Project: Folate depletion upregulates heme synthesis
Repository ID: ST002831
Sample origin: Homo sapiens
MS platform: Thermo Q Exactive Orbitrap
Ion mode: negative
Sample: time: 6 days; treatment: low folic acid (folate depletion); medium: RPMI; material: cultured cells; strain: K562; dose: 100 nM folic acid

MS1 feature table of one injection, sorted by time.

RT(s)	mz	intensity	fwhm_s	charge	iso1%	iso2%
120	255.051	3.2e5	10	-	-	-
120	266.989	3.0e5	10	-	-	-
120	155.022	2.8e5	9	-	-	-
120	170.009	1.9e5	11	-	-	-
120	373.078	1.7e5	10	-	-	-
120	323.052	1.7e5	14	-	-	-
120	411.104	1.6e5	14	-	-	-
120	273.073	1.5e5	4	-	-	-
120	268.985	1.3e5	6	-	-	-
120	303.062	1.2e5	14	-	-	-
120	444.078	1.1e5	19	-	-	-
120	456.078	1.0e5	18	-	-	-
120	125.035	8.6e4	9	-	-	-
120	223.181	8.1e4	6	-	-	-
120	269.066	8.0e4	16	-	-	-
121	297.061	6.1e5	7	1	15	-
121	303.072	5.8e5	10	1	15	14
121	287.077	4.8e5	10	1	13	-
121	226.181	1.7e5	22	-	-	-
122	361.077	5.6e5	12	1	14	-
122	225.004	4.4e5	8	-	-	-
122	213.981	2.5e5	6	-	-	-
122	340.031	1.9e5	12	-	-	-
122	338.088	1.9e5	19	-	-	-
122	229.134	1.4e5	8	-	-	-
122	187.044	1.3e5	9	-	-	-
122	286.093	1.2e5	11	-	-	-
122	234.040	1.1e5	13	-	-	-
122	155.071	1.0e5	9	-	-	-
122	181.014	1.0e5	9	-	-	-
122	173.118	1.0e5	9	-	-	-
122	371.081	8.4e4	17	-	-	-
122	131.035	7.9e4	15	-	-	-
123	245.030	4.9e5	13	-	-	-
123	340.067	4.0e5	16	1	12	-
123	328.067	4.0e5	22	1	12	-
123	281.041	2.7e5	14	-	-	-
123	389.073	2.6e5	14	-	-	-
123	289.020	2.2e5	11	-	-	-
123	253.046	1.3e5	18	-	-	-
123	251.031	1.1e5	13	-	-	-
124	345.046	7.6e5	15	1	13	-
124	448.307	6.0e5	14	1	24	-
124	296.077	5.1e5	17	1	12	-
124	312.072	3.3e5	26	-	-	-
124	292.046	2.8e5	10	-	-	-
124	252.015	2.0e5	12	-	-	-
124	324.036	1.8e5	18	-	-	-
124	278.030	1.8e5	16	-	-	-
124	114.019	1.5e5	9	-	-	-
124	369.083	1.4e5	16	-	-	-
124	322.057	1.3e5	23	-	-	-
124	283.009	1.3e5	9	-	-	-
124	294.061	1.3e5	21	-	-	-
124	237.040	1.2e5	11	-	-	-
124	250.035	1.1e5	26	-	-	-
124	438.067	1.1e5	10	-	-	-
124	446.094	9.4e4	21	-	-	-
124	418.099	9.1e4	17	-	-	-
124	378.104	8.8e4	11	-	-	-
124	473.093	7.8e4	11	-	-	-
124	434.094	7.4e4	19	-	-	-
124	357.066	7.3e4	9	-	-	-
126	257.067	3.4e5	9	-	-	-
126	257.103	1.4e5	6	-	-	-
127	89.024	6.9e5	11	-	-	-
127	72.993	6.6e5	9	-	-	-
127	356.099	6.5e5	10	1	15	-
127	211.025	4.5e5	15	-	-	-
127	276.072	2.3e5	9	-	-	-
127	223.025	2.1e5	9	-	-	-
127	414.104	2.1e5	20	-	-	-
127	342.046	1.9e5	21	-	-	-
127	230.066	1.8e5	15	-	-	-
127	282.062	1.8e5	47	-	-	-
127	224.020	1.6e5	10	-	-	-
127	172.061	1.5e5	11	-	-	-
127	357.047	1.2e5	13	-	-	-
127	285.044	9.6e4	11	-	-	-
127	344.098	9.1e4	16	-	-	-
127	357.083	8.7e4	13	-	-	-
127	263.030	7.9e4	9	-	-	-
127	427.100	7.8e4	28	-	-	-
127	393.094	7.7e4	15	-	-	-
128	280.046	4.1e5	13	-	-	-
128	279.062	3.1e5	10	-	-	-
128	314.088	1.9e5	12	-	-	-
129	224.056	5.0e5	16	-	-	-
129	332.062	4.5e5	13	-	-	-
129	194.046	2.6e5	17	-	-	-
129	252.051	2.3e5	18	-	-	-
129	342.083	2.1e5	27	-	-	-
129	330.046	2.1e5	10	-	-	-
129	220.025	2.0e5	13	-	-	-
129	251.067	2.0e5	10	-	-	-
129	316.103	2.0e5	9	-	-	-
129	199.061	1.8e5	9	-	-	-
129	365.099	1.7e5	14	-	-	-
129	400.089	1.6e5	30	-	-	-
129	396.094	1.3e5	11	-	-	-
